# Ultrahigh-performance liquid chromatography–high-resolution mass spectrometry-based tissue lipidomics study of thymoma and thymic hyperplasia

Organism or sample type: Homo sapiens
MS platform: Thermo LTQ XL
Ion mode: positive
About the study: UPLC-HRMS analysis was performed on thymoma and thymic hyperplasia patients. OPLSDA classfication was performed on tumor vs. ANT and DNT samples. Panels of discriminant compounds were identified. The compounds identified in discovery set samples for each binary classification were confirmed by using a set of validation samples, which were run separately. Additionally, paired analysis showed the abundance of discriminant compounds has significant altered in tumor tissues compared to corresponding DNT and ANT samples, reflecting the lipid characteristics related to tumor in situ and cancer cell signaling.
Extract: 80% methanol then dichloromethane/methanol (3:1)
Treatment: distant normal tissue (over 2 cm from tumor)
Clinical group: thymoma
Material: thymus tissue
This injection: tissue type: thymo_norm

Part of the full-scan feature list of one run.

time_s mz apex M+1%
916 958.805 1.1e4 -
916 384.324 9.7e3 -
916 685.615 9.3e3 -
916 935.744 4.9e3 -
916 137.107 4.7e3 -
916 212.149 4.0e3 -
917 648.561 7.6e3 -
917 925.687 6.9e3 72
917 834.718 5.8e3 -
917 919.751 5.6e3 -
917 384.392 4.5e3 -
918 642.602 2.8e4 -
918 384.336 2.3e4 26
918 860.731 7.4e3 -
918 950.802 7.4e3 -
918 812.663 6.3e3 -
918 616.077 5.4e3 -
918 679.706 5.4e3 -
918 966.410 5.0e3 -
918 870.571 4.8e3 -
918 936.812 4.6e3 -
918 881.764 4.4e3 -
918 158.118 4.3e3 -
919 684.613 2.0e4 -
919 846.291 1.4e4 84
919 886.748 1.4e4 64
919 429.374 8.5e3 -
919 710.628 5.6e3 -
919 925.709 4.1e3 -
920 736.644 9.9e3 59
920 393.290 5.7e3 -
920 780.678 5.0e3 -
920 764.676 4.5e3 -
920 769.692 4.4e3 -
920 917.721 4.0e3 -
921 912.763 1.0e4 70
921 959.809 8.2e3 -
921 879.746 7.4e3 -
921 846.694 4.5e3 -
921 630.753 4.3e3 -
922 904.760 5.1e4 -
922 672.625 1.8e4 55
922 848.289 9.8e3 58
922 812.653 7.7e3 59
922 912.733 6.9e3 -
922 384.311 4.8e3 -
922 923.693 4.5e3 -
922 191.086 4.3e3 -
923 120.044 2.2e4 -
923 695.701 1.3e4 59
923 429.418 1.2e4 -
923 199.955 9.8e3 -
923 936.732 6.8e3 -
923 940.796 6.3e3 -
923 144.065 6.0e3 -
923 295.004 5.0e3 -
923 945.757 4.8e3 -
924 843.730 1.8e4 51
924 121.120 8.2e3 -
924 632.636 8.1e3 62
924 848.301 7.7e3 -
924 980.276 7.4e3 85
924 429.518 6.7e3 -
924 136.061 5.0e3 -
924 151.062 5.0e3 -
924 663.531 4.6e3 -
924 883.700 4.1e3 -
925 632.630 7.6e3 -
925 836.733 7.0e3 55
925 339.334 6.1e3 -
925 699.594 5.6e3 -
925 796.704 5.4e3 -
925 158.081 5.2e3 -
925 676.658 4.5e3 -
925 117.102 4.3e3 -
925 1145.347 4.2e3 -
925 860.740 4.1e3 -
926 620.530 4.8e3 -
926 294.982 4.1e3 -
927 213.005 7.5e3 -
927 830.662 6.5e3 -
927 788.543 5.2e3 -
928 429.511 4.8e3 -
928 953.723 4.4e3 -
929 138.091 7.2e3 -
929 762.658 6.9e3 -
929 863.765 4.8e3 -
929 908.777 4.7e3 -
929 962.838 4.1e3 -
930 933.793 2.0e4 91
930 814.690 7.9e3 -
930 913.748 4.0e3 -
931 911.732 8.5e3 -
931 486.470 6.3e3 -
931 684.202 4.2e3 -
932 880.759 7.4e3 -
933 338.329 1.1e4 -
934 434.323 9.6e3 -
934 301.141 5.0e3 -
934 172.097 4.6e3 -
935 664.659 8.2e3 55
935 919.744 7.1e3 -
935 265.144 5.8e3 -
935 939.760 5.2e3 -
936 685.616 7.5e3 -
936 894.721 7.1e3 -
936 822.717 6.0e3 63
936 199.951 5.6e3 -
936 100.112 5.5e3 -
936 386.360 4.4e3 -
936 630.753 4.4e3 -
936 339.338 4.0e3 -
937 862.748 2.0e4 57
937 251.144 1.4e4 -
937 935.810 1.1e4 -
937 867.703 7.4e3 -
937 119.089 6.8e3 -
937 280.264 5.3e3 -
937 331.340 4.9e3 -
937 911.707 4.9e3 -
937 111.055 4.4e3 -
937 908.791 8.4e3 67
937 384.379 6.9e3 -
937 100.075 6.2e3 -
937 881.760 5.0e3 -
937 228.990 5.0e3 -
937 938.749 4.4e3 -
938 916.796 3.8e4 -
938 384.336 2.0e4 33
938 914.780 1.9e4 70
938 338.333 1.2e4 -
938 942.810 1.2e4 56
938 893.720 1.1e4 -
938 471.451 5.8e3 -
938 791.674 4.1e3 -
938 384.308 4.1e3 -
939 888.764 3.9e4 56
939 960.822 1.0e4 -
939 892.738 9.9e3 -
939 384.322 8.0e3 -
939 429.491 6.1e3 -
939 223.149 5.4e3 -
940 920.310 2.7e4 78
940 429.393 8.4e3 -
940 840.707 5.6e3 -
940 384.384 4.8e3 -
940 868.706 4.4e3 -
940 328.285 4.1e3 -
940 837.736 4.1e3 -
941 712.644 2.2e4 -
941 738.659 1.9e4 47
941 324.217 8.2e3 -
941 766.687 5.0e3 -
942 1054.296 8.8e3 80
942 961.825 5.5e3 -
942 924.307 4.5e3 -
942 357.319 4.4e3 -
942 190.106 4.3e3 -
942 117.146 4.1e3 -
942 384.394 4.1e3 -
943 670.633 5.0e3 -
943 191.086 4.2e3 -
943 139.050 4.0e3 -
944 114.091 9.4e3 -
945 764.676 4.2e4 48
945 137.046 4.0e4 -
945 791.694 2.1e4 -
945 923.309 9.2e3 -
945 936.821 5.2e3 -
945 115.123 4.9e3 -
945 785.606 4.9e3 -
945 384.387 4.9e3 -
946 114.066 2.6e4 -
946 713.647 9.7e3 -
946 769.630 7.0e3 43
946 339.334 6.2e3 -
946 811.619 4.7e3 -
946 429.425 4.4e3 -
947 871.741 5.7e3 -
947 850.748 4.2e3 -
948 790.691 3.6e4 -
948 844.738 2.3e4 70
948 821.660 1.3e4 49
948 385.342 1.1e4 -
948 837.636 9.9e3 71
948 194.060 4.1e3 -
949 919.814 2.6e4 -
949 918.754 9.1e3 -
949 413.266 8.9e3 -
949 870.722 5.9e3 -
949 922.752 5.9e3 -
949 867.782 4.6e3 -
950 199.956 1.0e4 -
950 912.711 5.7e3 -
950 284.295 4.0e3 -
951 818.724 1.1e4 -
951 406.339 4.5e3 -
951 197.027 4.2e3 -
951 172.064 4.1e3 -
952 384.336 2.5e4 -
